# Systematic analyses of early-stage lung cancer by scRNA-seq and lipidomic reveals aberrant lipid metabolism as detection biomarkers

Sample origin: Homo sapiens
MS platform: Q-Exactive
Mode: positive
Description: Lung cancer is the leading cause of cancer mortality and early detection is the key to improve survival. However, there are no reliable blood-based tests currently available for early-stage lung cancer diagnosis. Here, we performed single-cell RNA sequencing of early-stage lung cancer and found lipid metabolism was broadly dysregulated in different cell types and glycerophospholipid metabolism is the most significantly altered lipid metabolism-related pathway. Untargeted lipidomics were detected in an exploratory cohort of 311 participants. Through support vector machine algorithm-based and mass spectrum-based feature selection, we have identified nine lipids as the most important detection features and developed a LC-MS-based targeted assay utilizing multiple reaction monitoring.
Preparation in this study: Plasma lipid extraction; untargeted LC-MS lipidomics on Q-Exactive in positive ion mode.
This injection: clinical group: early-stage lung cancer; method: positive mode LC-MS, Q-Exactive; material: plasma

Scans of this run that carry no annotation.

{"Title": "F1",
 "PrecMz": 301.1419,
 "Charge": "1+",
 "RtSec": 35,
 "x": [301.1418, 106.0655, 254.9250, 102.0919, 91.9327, 86.9290, 51.9147],
 "relInt": [100.0, 7.0, 2.3, 2.2, 1.4, 1.2, 0.9]}

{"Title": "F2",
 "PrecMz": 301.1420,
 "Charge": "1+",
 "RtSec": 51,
 "x": [301.1420, 106.0656, 91.9314, 270.7042],
 "relInt": [100.0, 6.3, 2.1, 1.3]}

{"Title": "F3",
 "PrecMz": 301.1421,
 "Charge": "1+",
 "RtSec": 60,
 "x": [301.1419, 106.0658, 91.9320, 102.0917, 71.9499, 93.9167, 51.0314],
 "relInt": [100.0, 8.9, 1.9, 1.3, 1.2, 1.2, 0.9]}

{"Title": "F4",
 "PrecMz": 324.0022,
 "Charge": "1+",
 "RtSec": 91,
 "x": [279.0397, 201.0523, 183.0415, 97.0059, 215.0681, 83.0499, 119.0706, 82.9901, 324.0028, 71.0500, 197.0580, 101.0604, 264.9889, 117.0106, 229.0039, 153.0311, 243.0185, 91.9337, 135.0207, 121.1207, 132.8901, 56.0769, 77.9885],
 "relInt": [100.0, 57.6, 48.2, 40.8, 37.5, 32.6, 27.6, 25.1, 25.1, 22.0, 21.5, 21.1, 21.0, 8.8, 8.6, 8.2, 6.1, 5.5, 5.2, 4.8, 4.5, 4.5, 4.3]}

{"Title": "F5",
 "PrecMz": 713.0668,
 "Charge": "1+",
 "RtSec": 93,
 "x": [179.0408, 285.0473, 177.0438, 338.0504, 287.0446, 340.0471, 283.0499, 669.0046, 88.0643, 181.0380, 71.0378, 336.0533, 393.0505, 324.0011, 70.0659, 391.0538, 625.0154, 354.9295, 90.0614, 342.0444, 369.0000, 595.0066, 289.0414, 264.9881, 446.0506, 607.0037, 111.0920, 73.0350, 444.0527, 670.0042, 232.0444, 230.0470, 508.8052, 563.0162, 608.0008, 613.0185],
 "relInt": [100.0, 98.6, 91.0, 64.1, 53.6, 51.6, 37.8, 27.2, 23.4, 18.2, 17.7, 15.8, 14.3, 12.2, 11.8, 11.5, 10.5, 9.5, 9.0, 8.2, 8.1, 7.7, 7.6, 7.2, 6.3, 4.2, 3.5, 3.5, 3.4, 3.3, 3.2, 3.2, 2.7, 2.6, 2.6, 2.5]}

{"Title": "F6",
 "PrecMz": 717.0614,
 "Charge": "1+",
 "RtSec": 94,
 "x": [179.0408, 181.0377, 287.0443, 340.0476, 285.0474, 342.0451, 177.0435, 289.0407, 338.0503, 71.0380, 395.0471, 393.0544, 88.0644, 73.0350, 90.0612, 344.0428, 183.0351, 283.0514, 232.0426, 343.0377, 454.6707, 245.2665, 77.0007, 457.7825, 120.9629, 89.0599, 75.9340],
 "relInt": [100.0, 67.0, 66.4, 58.9, 47.7, 46.5, 34.3, 31.7, 18.2, 14.4, 13.4, 13.2, 11.9, 7.1, 7.1, 6.3, 4.9, 4.8, 4.6, 3.7, 3.5, 3.4, 3.3, 3.2, 3.2, 2.7, 2.4]}

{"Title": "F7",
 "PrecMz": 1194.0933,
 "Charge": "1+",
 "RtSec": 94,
 "x": [338.0496, 713.0662, 285.0475, 340.0468, 715.0582, 711.0723, 179.0410, 287.0442, 283.0498, 177.0438, 446.0533, 393.0523, 819.0740, 391.0573, 336.0540, 821.0684, 444.0555, 342.0439, 395.0483, 448.0510, 817.0710, 499.0570, 289.0420, 1121.3052, 181.0379, 91.9299, 709.0696, 869.8774, 1014.3710, 823.0778, 442.0565, 850.5463, 232.0417, 377.1208, 695.8307, 91.9353],
 "relInt": [100.0, 98.3, 79.6, 70.8, 58.6, 55.2, 50.5, 48.7, 44.8, 43.7, 40.4, 35.3, 32.9, 30.2, 26.8, 25.7, 23.7, 19.9, 19.7, 17.6, 8.7, 7.9, 7.1, 6.7, 6.6, 6.4, 6.0, 6.0, 5.7, 5.4, 5.4, 5.1, 5.0, 4.9, 4.8, 4.4]}

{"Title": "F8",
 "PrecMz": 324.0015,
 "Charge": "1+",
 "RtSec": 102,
 "x": [283.0111, 264.9886, 117.0550, 324.0022, 80.9486, 91.9321, 239.0097, 251.9785, 284.0130, 281.0739, 115.0399, 290.1586, 222.9542, 82.9454, 197.9141, 127.0156, 59.0612, 245.9826, 103.9062, 111.9464],
 "relInt": [100.0, 18.2, 17.1, 14.6, 10.9, 5.8, 4.9, 3.4, 3.3, 3.3, 3.2, 3.2, 3.1, 3.0, 3.0, 3.0, 2.8, 2.8, 2.7, 2.7]}

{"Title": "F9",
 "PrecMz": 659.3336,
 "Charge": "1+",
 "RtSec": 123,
 "x": [141.0661, 113.0351, 245.1287, 105.0705, 95.0246, 91.9340, 142.0700, 246.2427, 91.9280, 59.0612],
 "relInt": [100.0, 38.4, 20.5, 12.1, 11.4, 3.3, 3.1, 1.7, 1.7, 1.3]}

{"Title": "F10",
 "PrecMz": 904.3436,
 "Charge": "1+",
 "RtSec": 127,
 "x": [489.1338, 143.0018, 471.1702, 491.1336, 161.0120, 98.9761, 490.1383, 185.0126, 124.9913, 453.1591, 251.0597, 277.0758, 116.9870, 259.0654, 203.0232, 454.1623, 472.1736, 233.0494, 359.0131, 91.9332, 119.0864, 128.8687, 706.2201, 452.2344, 348.4273, 112.9736],
 "relInt": [100.0, 62.7, 36.8, 36.0, 33.6, 33.2, 32.7, 32.6, 22.6, 22.3, 17.2, 16.8, 14.5, 13.4, 6.4, 5.7, 4.8, 3.7, 3.6, 3.4, 3.4, 3.1, 3.0, 2.8, 2.7, 2.7]}

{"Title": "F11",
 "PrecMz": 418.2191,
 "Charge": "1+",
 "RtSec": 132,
 "x": [119.0859, 120.0892, 121.0925, 135.0807, 91.0549, 107.0861, 136.0841, 108.0894, 92.0583, 69.0343, 133.0652, 137.0871],
 "relInt": [100.0, 71.5, 18.4, 3.7, 3.4, 3.3, 2.9, 1.9, 1.7, 1.6, 1.5, 1.2]}

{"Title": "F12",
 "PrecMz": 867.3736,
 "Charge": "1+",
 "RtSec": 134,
 "x": [453.1681, 91.9319, 454.1707, 437.1912, 458.8690, 853.2828, 214.9164, 565.2841, 505.9264, 413.8025, 83.8704],
 "relInt": [100.0, 16.5, 13.5, 8.7, 2.6, 2.5, 2.4, 2.4, 2.2, 2.1, 2.0]}

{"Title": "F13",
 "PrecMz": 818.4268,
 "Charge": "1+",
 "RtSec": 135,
 "x": [119.0859, 415.2109, 135.0809, 91.9296, 331.1305, 69.0344, 175.0160, 387.1930, 107.0856, 120.0890, 164.9234, 207.0841, 255.1837, 158.8369],
 "relInt": [100.0, 22.1, 18.0, 15.4, 12.4, 6.6, 6.0, 5.3, 3.7, 3.5, 3.5, 3.4, 3.3, 3.1]}

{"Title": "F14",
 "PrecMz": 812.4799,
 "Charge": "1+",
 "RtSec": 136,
 "x": [318.3003, 91.9296, 256.2636, 319.3038, 184.0743, 91.9358, 88.0765, 621.1368, 567.9695, 80.0658],
 "relInt": [100.0, 28.9, 21.7, 9.6, 8.4, 7.8, 6.7, 5.0, 4.8, 4.7]}

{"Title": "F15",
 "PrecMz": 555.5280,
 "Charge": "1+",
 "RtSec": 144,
 "x": [282.2604, 555.5277, 59.0613, 281.2638, 114.0727, 256.2642, 283.2643, 88.1129, 71.0863, 91.9344, 57.0709, 91.9287, 85.1018, 184.0737, 113.0761, 73.0295, 393.8452, 199.9093, 76.0046, 87.0448, 78.0388],
 "relInt": [100.0, 51.8, 32.1, 14.7, 12.9, 11.7, 7.0, 3.4, 3.4, 3.3, 3.2, 3.1, 2.9, 2.8, 1.9, 1.7, 1.6, 1.6, 1.5, 1.4, 1.2]}

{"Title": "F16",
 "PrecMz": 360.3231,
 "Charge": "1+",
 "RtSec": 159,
 "x": [59.0613, 129.0186, 185.0811, 157.0129, 163.0757, 301.1412, 105.0343, 259.1547, 57.0708, 91.9307, 60.0644, 314.9171, 139.0021, 95.0858],
 "relInt": [100.0, 33.0, 16.8, 3.7, 2.1, 2.0, 1.8, 1.6, 1.5, 1.3, 1.3, 1.2, 1.1, 1.1]}

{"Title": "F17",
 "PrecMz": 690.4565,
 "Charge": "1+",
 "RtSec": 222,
 "x": [259.1694, 203.1069, 260.1746, 91.9307, 188.0825, 59.0611, 259.1417, 267.1233, 104.1076, 637.4038, 175.1124, 260.2000, 527.1798, 57.0707],
 "relInt": [100.0, 17.7, 10.2, 7.7, 2.8, 2.7, 2.6, 2.4, 2.0, 1.6, 1.6, 1.5, 1.5, 1.4]}

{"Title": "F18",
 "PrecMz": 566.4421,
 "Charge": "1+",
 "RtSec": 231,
 "x": [507.2732, 566.4439, 256.2637, 508.2719, 91.9334, 88.0764, 257.2655, 104.1073, 83.0614, 219.1022, 191.1060, 507.3492, 59.0611, 91.9285, 492.7833, 247.1698, 266.8697, 57.0706, 62.9388, 188.1357, 167.7966],
 "relInt": [100.0, 60.0, 57.4, 5.4, 5.3, 5.0, 3.9, 3.6, 3.5, 3.5, 3.0, 2.9, 2.5, 2.4, 2.3, 2.3, 2.3, 2.2, 2.1, 2.1, 2.0]}

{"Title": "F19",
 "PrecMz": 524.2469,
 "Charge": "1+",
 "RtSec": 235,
 "x": [184.0736, 185.0771, 86.0971, 125.0002, 186.0781, 524.2505, 104.1076, 60.0817, 87.1004, 91.9331, 59.0612, 126.0038],
 "relInt": [100.0, 26.2, 17.4, 10.2, 6.2, 6.0, 4.8, 4.3, 4.1, 1.6, 1.3, 1.3]}

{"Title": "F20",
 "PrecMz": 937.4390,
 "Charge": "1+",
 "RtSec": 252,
 "x": [659.2886, 301.1418, 91.9307, 660.2926, 104.1076, 302.1451, 371.0881, 848.8968, 349.4179, 73.0290, 166.9389, 228.7570],
 "relInt": [100.0, 81.4, 40.6, 25.8, 17.4, 5.3, 5.0, 4.7, 4.3, 3.8, 3.6, 3.3]}

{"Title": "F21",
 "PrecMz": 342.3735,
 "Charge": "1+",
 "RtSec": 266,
 "x": [301.1413, 342.3731, 286.3108, 302.1447, 163.0753, 105.0342, 301.1755, 268.3008, 57.0708, 91.9331, 83.0865, 108.8572, 256.8774, 179.0152],
 "relInt": [100.0, 57.8, 24.6, 21.5, 14.9, 12.9, 3.4, 2.0, 1.9, 1.8, 1.7, 1.6, 1.6, 1.5]}

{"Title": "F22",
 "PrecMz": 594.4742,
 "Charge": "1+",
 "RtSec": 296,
 "x": [594.4737, 300.2890, 284.2949, 59.0612, 91.9321, 148.0726, 237.1487, 251.2044, 133.1375],
 "relInt": [100.0, 55.8, 28.8, 11.7, 10.8, 8.6, 7.5, 7.0, 6.4]}

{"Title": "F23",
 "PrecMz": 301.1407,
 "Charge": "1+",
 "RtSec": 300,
 "x": [301.1421, 106.0657, 91.9317, 102.0918, 297.6960, 108.0023, 222.2677, 141.1778, 50.9313, 57.9793],
 "relInt": [100.0, 13.3, 12.8, 3.9, 2.4, 2.1, 2.0, 2.0, 1.6, 1.5]}

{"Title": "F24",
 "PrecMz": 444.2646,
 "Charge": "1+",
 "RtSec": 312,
 "x": [59.0613, 291.2325, 323.2583, 395.2130, 107.0858, 188.1649, 95.0862, 91.9285, 73.0296, 81.0706, 91.9342, 149.0957, 93.0708, 60.0647, 109.1015, 79.0553, 359.2376, 149.1338, 111.0445, 249.1257, 101.0603, 71.0866, 135.1173, 57.0708, 406.3804, 345.2160, 218.7475, 147.1164, 147.0653, 88.1129, 230.1151, 177.7882],
 "relInt": [100.0, 14.2, 10.9, 8.7, 2.4, 2.4, 2.3, 2.1, 2.1, 2.0, 2.0, 1.9, 1.8, 1.7, 1.7, 1.6, 1.6, 1.4, 1.4, 1.4, 1.4, 1.3, 1.3, 1.3, 1.3, 1.2, 1.2, 1.2, 1.1, 1.1, 1.1, 1.0]}

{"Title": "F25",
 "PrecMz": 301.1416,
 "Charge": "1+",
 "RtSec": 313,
 "x": [301.1419, 106.0656, 91.9340, 102.0919, 65.0600],
 "relInt": [100.0, 14.1, 9.1, 3.8, 1.7]}

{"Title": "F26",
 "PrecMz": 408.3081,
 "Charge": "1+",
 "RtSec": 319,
 "x": [81.0193, 250.1780, 94.0270, 221.1751, 266.1728, 236.1624, 206.1521, 178.1206, 164.1049, 150.0895, 406.2928, 251.1816, 108.0427, 136.0737, 222.1808, 192.1365, 362.3033, 122.0581, 220.1671, 91.9317, 248.1623, 89.0603, 59.0613, 267.1753, 195.1230, 363.3100, 113.0088, 73.0291, 95.0347, 221.1958, 237.1661, 206.1160, 391.3415, 249.1655, 124.0373, 138.0527],
 "relInt": [100.0, 98.0, 40.6, 38.5, 29.6, 21.2, 16.4, 13.8, 13.5, 12.4, 11.0, 9.8, 9.3, 7.6, 7.5, 7.4, 7.4, 7.2, 6.0, 6.0, 5.9, 5.9, 4.3, 3.8, 3.2, 3.2, 2.1, 2.0, 2.0, 1.7, 1.5, 1.5, 1.5, 1.3, 1.2, 1.1]}

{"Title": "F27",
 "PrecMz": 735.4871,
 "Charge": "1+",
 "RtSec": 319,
 "x": [313.2052, 331.2159, 387.2429, 295.1943, 369.2315, 625.4709, 699.5074, 405.2076, 735.4856, 184.0744, 607.4606, 314.2089, 104.1078, 700.5038, 56.9657, 131.0020, 91.9292, 86.0975, 626.4830, 351.2218, 616.1747, 87.1150, 191.1437, 332.2217, 137.1492, 193.7828, 295.1136, 216.1828, 59.0614, 83.9280],
 "relInt": [100.0, 64.2, 20.8, 18.0, 15.2, 14.1, 12.6, 10.9, 10.2, 9.2, 9.1, 8.9, 5.0, 4.4, 3.7, 3.6, 3.5, 3.4, 3.3, 3.1, 2.7, 2.7, 2.7, 2.6, 2.6, 2.4, 2.3, 2.3, 2.1, 2.0]}

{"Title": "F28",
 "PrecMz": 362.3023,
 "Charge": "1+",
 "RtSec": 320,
 "x": [129.0186, 185.0811, 362.3015, 130.0221, 186.0848, 139.0032, 157.0138, 91.9330, 111.0084, 57.0709, 259.1540, 68.9980, 260.1566, 256.2646, 197.0899, 191.2198],
 "relInt": [100.0, 37.3, 20.2, 11.0, 8.1, 6.6, 5.2, 4.7, 2.5, 2.4, 2.4, 2.3, 1.5, 1.2, 1.2, 1.0]}

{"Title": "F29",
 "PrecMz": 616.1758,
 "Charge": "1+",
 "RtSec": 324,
 "x": [616.1778, 557.1649, 498.1512, 558.1676, 499.1552, 104.1078, 497.1416, 73.0292, 483.7969, 91.9322, 581.6136, 59.0612, 61.9077, 526.9639, 164.9213, 62.0192, 71.0213, 58.0005, 107.9191, 71.0165],
 "relInt": [100.0, 47.4, 32.6, 11.0, 5.2, 4.9, 1.8, 1.7, 1.5, 1.5, 1.5, 1.4, 1.3, 1.3, 1.2, 1.1, 1.1, 1.1, 1.0, 0.9]}

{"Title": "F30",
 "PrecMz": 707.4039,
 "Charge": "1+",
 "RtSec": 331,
 "x": [59.0613, 256.2644, 257.2662, 91.9293, 258.2724, 551.1122, 88.0760, 514.7197, 363.6759, 675.4387, 103.9862, 332.1535, 104.1075, 180.9589, 106.0369, 151.0338, 193.0763, 92.0796, 55.8999],
 "relInt": [100.0, 46.9, 37.7, 23.0, 4.7, 4.4, 4.4, 4.3, 3.8, 3.8, 3.7, 3.7, 3.7, 3.6, 3.6, 3.4, 3.4, 3.3, 2.8]}
